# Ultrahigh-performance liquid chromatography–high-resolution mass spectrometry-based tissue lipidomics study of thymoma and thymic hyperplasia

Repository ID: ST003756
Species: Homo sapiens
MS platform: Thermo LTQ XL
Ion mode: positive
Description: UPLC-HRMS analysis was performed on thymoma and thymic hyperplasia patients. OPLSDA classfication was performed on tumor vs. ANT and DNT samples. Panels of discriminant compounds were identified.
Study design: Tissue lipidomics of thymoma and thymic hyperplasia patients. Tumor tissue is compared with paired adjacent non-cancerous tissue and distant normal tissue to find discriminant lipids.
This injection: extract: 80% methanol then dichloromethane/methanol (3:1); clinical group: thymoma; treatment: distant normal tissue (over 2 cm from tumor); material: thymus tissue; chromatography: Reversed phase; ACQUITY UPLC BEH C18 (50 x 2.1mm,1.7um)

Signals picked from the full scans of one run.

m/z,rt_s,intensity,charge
1022.358,969,1.7e4,1
899.707,969,1.4e4,1
915.679,969,7.5e3,1
944.767,970,2.9e4,1
898.773,970,1.9e4,-
972.798,970,1.8e4,1
1186.375,970,8.1e3,1
1170.339,970,7.6e3,1
273.493,970,6.5e3,-
125.370,971,7.6e4,-
125.704,971,5.4e4,-
753.677,971,2.1e4,1
884.750,971,8.2e3,1
1179.322,971,8.0e3,1
856.720,971,7.1e3,1
1184.374,971,6.2e3,1
802.761,972,1.1e4,1
130.086,973,1.9e4,-
437.343,973,1.5e4,-
847.819,973,8.7e3,1
778.690,974,7.9e4,1
221.060,974,3.4e4,-
804.705,975,4.1e4,1
832.736,975,3.4e4,1
830.720,975,1.2e4,1
884.769,975,8.7e3,1
894.809,975,6.3e3,1
856.737,976,1.0e4,1
910.785,976,6.7e3,1
771.645,976,5.9e3,1
974.813,977,2.3e4,1
882.751,977,7.4e3,1
946.839,977,6.8e3,-
740.675,978,6.8e4,1
925.721,978,5.7e3,-
823.675,980,1.2e4,1
797.660,980,8.9e3,1
844.706,981,7.4e3,-
872.726,981,5.7e3,-
849.692,982,1.8e4,1
865.667,982,7.4e3,1
1068.345,984,4.5e4,1
896.826,984,1.1e4,-
870.803,984,8.7e3,-
198.684,984,6.2e3,-
901.722,985,3.9e4,1
133.817,985,3.6e4,-
133.706,985,3.5e4,-
133.595,985,2.7e4,-
133.928,985,2.0e4,-
969.832,985,1.3e4,1
820.718,985,1.1e4,-
871.712,985,9.2e3,-
102.757,986,8.0e4,-
102.869,986,4.6e4,-
875.707,986,3.8e4,1
897.741,986,1.4e4,1
198.687,986,1.0e4,-
273.493,986,9.4e3,-
785.784,986,7.7e3,-
1096.375,986,7.0e3,1
429.308,986,5.9e3,-
224.195,986,5.7e3,2
917.696,987,1.4e4,1
972.797,987,1.1e4,1
899.813,987,7.0e3,-
908.767,987,6.8e3,1
974.814,988,3.6e4,1
870.713,988,1.7e4,1
891.682,988,1.7e4,1
102.309,988,1.7e4,-
896.727,988,1.5e4,1
196.797,988,1.3e4,-
871.807,988,7.0e3,-
924.756,988,6.4e3,-
888.762,988,6.4e3,1
897.826,988,6.1e3,-
754.690,989,4.4e4,1
103.122,989,2.1e4,-
804.778,990,2.0e4,1
849.836,991,7.4e3,1
778.762,991,7.2e3,1
862.770,992,5.9e3,-
886.784,993,6.0e4,1
714.616,993,4.1e4,1
912.798,993,2.7e4,1
925.829,993,8.7e3,-
742.647,993,6.3e3,1
976.830,994,8.0e4,1
884.769,994,8.0e4,1
105.424,994,1.4e4,-
102.533,995,7.5e4,-
102.645,995,4.5e4,-
105.648,995,2.9e4,-
927.737,995,1.4e4,1
105.759,995,1.4e4,-
121.120,996,1.3e4,-
943.710,996,7.6e3,1
925.778,996,6.9e3,-
1142.362,998,1.9e4,1
799.676,998,6.6e3,-
100.090,999,7.6e4,-
851.708,999,2.5e4,1
825.693,999,1.4e4,1
867.683,1000,1.3e4,1
821.773,1000,1.1e4,-
821.784,1000,8.8e3,-
175.163,1000,7.1e3,-
872.729,1001,8.4e4,1
874.744,1001,2.7e4,-
196.800,1001,1.9e4,-
872.620,1001,1.3e4,1
211.691,1001,8.5e3,-
873.021,1002,1.2e4,-
856.744,1002,1.2e4,-
881.756,1002,1.1e4,1
930.828,1002,8.8e3,-
855.750,1002,8.7e3,-
225.202,1002,8.2e3,-
965.904,1002,8.1e3,-
873.829,1003,3.8e4,1
846.726,1003,2.8e4,-
873.684,1003,2.8e4,-
847.800,1003,1.8e4,-
198.687,1003,1.6e4,-
846.814,1003,1.6e4,1
218.446,1003,1.6e4,-
224.699,1003,1.5e4,-
899.871,1003,1.4e4,-
939.808,1003,1.2e4,-
873.042,1003,1.1e4,-
198.681,1003,1.0e4,-
618.183,1003,9.3e3,-
926.860,1003,9.1e3,-
927.853,1003,8.9e3,-
872.504,1003,8.5e3,2
873.109,1003,6.5e3,-
218.321,1003,6.5e3,-
221.411,1003,6.3e3,-
1049.893,1003,5.7e3,-
103.092,1003,4.5e4,-
876.776,1003,4.0e4,-
893.696,1003,3.3e4,1
218.195,1003,2.8e4,2
100.313,1003,1.8e4,-
224.950,1003,9.9e3,-
956.861,1003,7.4e3,1
522.596,1003,6.2e3,-
903.736,1004,4.8e4,1
872.858,1004,4.2e4,1
196.799,1004,3.1e4,-
283.741,1004,2.6e4,-
916.792,1004,1.0e4,-
198.695,1004,6.2e3,-
919.711,1005,2.1e4,1
872.876,1005,1.8e4,-
910.781,1005,1.2e4,1
855.738,1005,9.6e3,-
502.314,1005,8.6e3,-
223.148,1005,8.5e3,-
241.479,1005,5.8e3,-
690.616,1006,2.8e4,1
794.745,1006,1.4e4,-
429.292,1006,1.0e4,-
139.122,1006,6.7e3,-
318.300,1006,6.3e3,-
151.096,1006,6.1e3,-
198.685,1007,1.4e4,-
685.201,1007,6.6e3,-
926.777,1008,6.4e3,-
113.070,1008,6.2e3,-
810.753,1009,5.5e4,1
516.423,1009,8.4e3,-
927.789,1009,8.2e3,-
978.846,1010,8.1e4,1
105.648,1010,2.5e4,-
105.759,1010,1.1e4,-
865.723,1010,6.4e3,1
955.768,1010,5.8e3,1
105.872,1011,2.9e4,-
976.830,1011,2.0e4,-
945.727,1011,7.6e3,-
378.999,1011,7.4e3,-
914.815,1012,7.6e4,1
102.869,1012,6.2e4,-
912.798,1012,2.3e4,1
929.752,1012,1.9e4,1
105.983,1012,1.6e4,-
115.122,1012,7.3e3,-
324.216,1013,5.1e4,-
716.631,1013,1.7e4,1
940.829,1013,9.5e3,1
946.731,1013,7.4e3,-
839.708,1013,7.0e3,-
116.106,1013,6.8e3,-
899.759,1013,6.0e3,-
118.122,1013,5.8e3,-
436.340,1014,3.6e4,-
825.772,1014,2.7e4,1
369.351,1015,8.2e3,-
